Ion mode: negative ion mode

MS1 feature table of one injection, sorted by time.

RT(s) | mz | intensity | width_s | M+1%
260 | 193.052 | 1.7e1 | 2 | -
260 | 134.986 | 9.1e0 | 5 | -
260 | 871.346 | 6.2e0 | 4 | -
260 | 162.984 | 1.0e1 | 7 | -
260 | 535.996 | 9.1e0 | 2 | -
261 | 146.941 | 1.1e1 | 6 | -
261 | 575.260 | 9.3e0 | 4 | -
261 | 717.280 | 9.1e0 | 3 | -
262 | 943.360 | 3.6e1 | 4 | -
262 | 777.256 | 2.5e1 | 4 | -
262 | 725.195 | 1.7e1 | 6 | -
262 | 851.164 | 1.0e1 | 4 | -
262 | 117.927 | 5.0e0 | 5 | -
262 | 441.294 | 2.8e1 | 4 | -
262 | 761.282 | 1.5e1 | 3 | -
262 | 563.163 | 1.2e1 | 7 | -
263 | 825.248 | 3.1e1 | 5 | -
263 | 480.104 | 4.4e1 | 3 | -
263 | 813.340 | 1.7e1 | 3 | -
263 | 223.067 | 7.1e0 | 3 | -
264 | 449.149 | 1.8e1 | 3 | -
264 | 733.317 | 6.1e0 | 4 | -
264 | 977.271 | 6.1e0 | 4 | -
264 | 146.934 | 9.1e0 | 4 | -
265 | 541.118 | 3.6e1 | 3 | -
266 | 777.273 | 3.3e1 | 3 | 33
266 | 223.063 | 1.7e1 | 6 | -
267 | 102.948 | 1.9e1 | 9 | -
267 | 706.213 | 9.1e0 | 4 | -
267 | 112.987 | 6.1e0 | 4 | -
267 | 811.287 | 1.0e1 | 3 | -
267 | 723.216 | 8.1e0 | 6 | -
267 | 795.301 | 7.1e0 | 4 | -
268 | 727.218 | 1.7e1 | 5 | -
268 | 432.034 | 7.1e0 | 5 | -
268 | 798.331 | 4.2e1 | 3 | -
269 | 829.328 | 3.0e1 | 3 | -
270 | 358.041 | 9.1e0 | 3 | -
270 | 115.923 | 1.8e1 | 7 | -
270 | 996.248 | 1.0e1 | 4 | -
